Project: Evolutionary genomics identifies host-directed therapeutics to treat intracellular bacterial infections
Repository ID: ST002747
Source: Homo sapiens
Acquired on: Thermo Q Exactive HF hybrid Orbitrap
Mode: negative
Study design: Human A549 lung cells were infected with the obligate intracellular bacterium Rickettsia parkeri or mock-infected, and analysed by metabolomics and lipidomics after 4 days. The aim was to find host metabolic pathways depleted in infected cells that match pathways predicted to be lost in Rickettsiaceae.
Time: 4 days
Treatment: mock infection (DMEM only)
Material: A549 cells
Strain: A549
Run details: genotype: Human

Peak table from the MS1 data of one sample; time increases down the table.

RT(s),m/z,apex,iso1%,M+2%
402,213.8797,4.7e5,-,-
402,215.8768,1.3e5,-,-
403,154.8687,1.1e6,-,-
403,157.8626,9.5e5,-,-
403,156.8656,6.1e5,6,20
403,194.9058,3.0e5,-,-
403,163.8972,2.2e5,-,-
403,265.8508,2.0e5,-,-
403,630.3267,1.5e5,-,-
403,267.8479,1.2e5,-,-
403,249.0550,6.5e5,8,-
403,151.8740,5.0e5,-,-
403,285.0316,4.7e5,-,-
403,287.0286,1.6e5,-,-
403,118.8995,1.0e5,-,-
404,80.9620,1.3e5,-,-
404,153.8348,1.1e5,-,-
405,137.8917,5.0e5,-,-
405,150.8894,2.8e5,-,-
405,663.2925,2.6e5,32,-
405,162.8001,2.3e5,-,-
405,101.9337,1.9e5,-,-
405,145.9235,1.7e5,-,-
405,138.8899,1.5e5,-,-
405,153.8328,1.2e5,-,-
405,70.9460,8.2e5,-,-
405,117.9286,1.7e5,-,-
405,160.8781,1.5e5,-,-
406,132.9001,6.3e5,-,-
406,197.7561,1.2e5,-,-
407,116.9208,2.9e5,-,-
407,133.9235,2.5e5,-,-
407,328.4842,1.6e5,-,-
407,354.9858,1.4e5,-,-
407,68.9957,8.1e5,-,-
407,174.8287,4.9e5,-,-
407,356.9830,1.8e5,-,-
407,176.8259,1.7e5,-,-
407,355.9844,1.7e5,-,-
407,409.9859,1.3e5,-,-
407,695.3333,1.3e5,-,-
407,246.9822,1.1e5,-,-
408,301.9826,2.1e5,-,-
408,248.9793,1.8e5,-,-
408,330.4813,1.1e5,-,-
408,331.4798,1.1e5,-,-
408,108.9196,1.1e5,-,-
408,99.9258,4.7e5,-,-
408,144.9698,2.4e5,-,-
408,123.9492,1.8e5,-,-
408,329.4828,1.6e5,-,-
409,72.9431,9.0e5,-,-
409,142.9727,6.9e5,-,-
409,140.9757,6.6e5,-,-
409,87.9726,6.5e5,-,-
409,195.9760,5.5e5,-,-
409,193.9789,4.2e5,-,-
409,80.9619,3.8e5,-,-
409,197.9731,2.8e5,-,-
409,303.9796,2.0e5,-,-
409,125.9462,1.6e5,-,-
409,462.9893,1.5e5,-,-
409,250.9763,1.4e5,-,-
409,299.9855,1.0e5,-,-
409,89.9696,4.1e5,-,-
409,74.9401,1.6e5,-,-
410,144.9916,1.7e5,-,-
410,80.9720,1.3e5,-,-
412,322.9119,1.2e5,-,-
412,343.8413,1.0e5,-,-
412,410.6239,1.7e5,-,-
412,345.8386,1.1e5,-,-
412,366.7677,1.1e5,-,-
413,188.8263,4.3e5,-,-
413,408.6267,3.4e5,-,-
413,235.8376,3.2e5,-,-
413,186.9181,2.9e5,-,-
413,334.6942,1.1e6,-,-
413,330.6997,8.3e5,-,-
413,114.8940,6.4e5,-,-
413,336.6914,5.0e5,-,-
413,262.7588,4.3e5,-,-
413,237.8348,4.0e5,-,-
413,406.6292,3.3e5,-,-
413,239.8320,2.1e5,-,-
413,482.5594,1.6e5,-,-
413,480.5620,1.4e5,-,-
413,338.6887,1.4e5,-,-
413,484.5563,1.3e5,-,-
414,404.6322,1.5e5,-,-
414,188.9153,1.2e5,-,-
414,146.8756,6.2e5,-,-
414,216.9053,3.8e5,-,-
414,112.8738,2.2e5,-,-
414,148.8726,2.1e5,-,-
414,163.9022,2.1e5,-,-
414,214.9083,2.0e5,-,-
414,218.9024,1.9e5,-,-
414,324.9090,1.6e5,-,-
415,144.8785,5.6e5,-,-
